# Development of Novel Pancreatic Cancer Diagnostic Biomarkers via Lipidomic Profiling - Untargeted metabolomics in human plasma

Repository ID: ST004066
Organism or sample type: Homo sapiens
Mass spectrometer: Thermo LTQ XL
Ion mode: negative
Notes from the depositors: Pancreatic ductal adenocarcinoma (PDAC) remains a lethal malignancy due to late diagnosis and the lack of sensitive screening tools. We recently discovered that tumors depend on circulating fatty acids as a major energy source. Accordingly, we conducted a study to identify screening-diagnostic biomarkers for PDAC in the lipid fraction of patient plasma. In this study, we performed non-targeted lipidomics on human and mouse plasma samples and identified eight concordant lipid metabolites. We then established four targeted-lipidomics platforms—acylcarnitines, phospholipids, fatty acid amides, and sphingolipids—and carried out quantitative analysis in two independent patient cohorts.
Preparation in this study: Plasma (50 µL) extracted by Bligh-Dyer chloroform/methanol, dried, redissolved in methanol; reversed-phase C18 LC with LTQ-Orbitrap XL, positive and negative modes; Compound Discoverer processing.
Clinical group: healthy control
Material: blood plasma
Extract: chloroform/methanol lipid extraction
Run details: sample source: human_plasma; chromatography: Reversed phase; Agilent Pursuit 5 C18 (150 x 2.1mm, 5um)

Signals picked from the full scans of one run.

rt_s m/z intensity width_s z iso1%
4 91.0 1.3e6 2 - -
16 205.0 5.1e4 2 - -
20 91.0 6.4e5 6 - -
21 232.9 8.0e4 29 - -
23 378.9 5.7e4 5 - -
26 91.0 7.2e5 2 - -
30 157.0 7.0e4 18 - -
37 91.0 1.0e6 6 - -
41 378.9 6.2e4 3 - -
41 232.9 6.1e4 3 - -
46 91.0 1.1e6 3 - -
46 232.9 6.9e4 4 - -
50 91.0 7.6e5 5 - -
59 91.0 2.7e6 3 - -
60 162.8 6.8e5 3 - -
60 160.9 6.6e5 11 - -
61 150.9 1.5e6 4 - -
61 152.9 1.5e6 4 - -
61 154.9 5.0e5 4 - -
61 96.9 3.9e5 2 - -
62 94.9 2.0e6 8 - -
62 92.9 1.7e6 9 - -
62 268.8 1.1e6 5 - -
62 210.8 8.0e5 6 - -
62 266.8 6.8e5 4 - -
62 208.8 6.8e5 6 - -
62 270.8 6.7e5 4 - -
62 187.0 5.1e5 9 - -
62 81.0 4.5e5 5 - -
62 212.8 4.1e5 5 - -
62 173.0 3.3e5 4 - -
62 215.0 4.0e6 11 - -
62 217.0 1.3e6 11 - -
65 218.9 3.8e5 7 - -
65 278.8 3.0e5 3 - -
65 103.0 2.1e6 12 - -
65 91.0 1.4e6 13 - -
65 105.0 7.9e5 12 - -
65 220.9 3.6e5 8 - -
69 170.9 4.9e5 10 - -
69 228.9 4.6e5 10 - -
72 113.0 3.6e6 6 - -
72 179.1 1.7e6 12 - -
72 225.1 1.5e6 12 - -
72 89.0 8.2e5 13 - -
72 181.0 5.8e5 6 - -
72 238.9 5.3e5 6 - -
72 306.9 2.4e5 3 - -
72 157.0 6.4e5 6 - -
72 269.1 5.6e5 6 - -
72 249.0 4.8e5 5 - -
72 209.1 3.9e5 9 - -
74 420.2 3.8e5 4 - -
75 147.0 5.3e5 7 - -
77 167.0 5.4e5 9 - -
78 150.9 5.6e5 15 - -
78 152.9 5.1e5 16 - -
78 210.8 3.0e5 12 - -
78 108.9 2.2e5 4 - -
78 208.8 2.2e5 13 - -
78 266.8 2.0e5 2 - -
79 129.1 4.1e5 5 - -
79 367.2 2.6e5 2 - -
80 244.9 1.8e5 3 - -
80 246.9 1.8e5 2 - -
84 197.8 6.2e5 44 - -
84 195.8 4.9e5 43 - -
84 199.8 3.0e5 43 - -
84 81.0 1.6e5 5 - -
85 160.8 7.9e5 45 - -
85 162.8 7.3e5 44 - -
87 397.2 1.6e5 2 - -
87 164.8 2.5e5 36 - -
91 89.0 1.4e5 7 - -
94 154.9 1.4e5 20 - -
103 410.2 3.7e6 16 1 22
103 420.2 3.3e6 9 1 24
103 412.2 1.1e6 16 1 23
103 374.2 4.1e5 11 - -
105 239.1 4.1e5 7 - -
111 154.9 1.6e5 30 - -
118 164.9 1.7e5 19 - -
120 293.2 1.3e6 9 1 17
120 91.0 1.2e6 5 - -
120 329.2 5.2e5 8 - -
120 191.1 4.5e5 8 - -
120 351.1 1.8e5 4 - -
120 331.1 1.6e5 3 - -
128 221.8 1.1e5 16 - -
129 219.8 1.5e5 22 - -
131 169.0 8.8e4 91 - -
132 257.8 2.8e5 34 - -
132 255.8 2.6e5 34 - -
133 97.0 9.3e4 23 - -
133 259.8 7.4e4 6 - -
136 91.0 1.5e6 6 - -
136 164.9 2.2e5 48 - -
136 89.0 1.5e5 19 - -
136 187.0 1.1e5 43 - -
138 213.0 2.4e5 101 - -
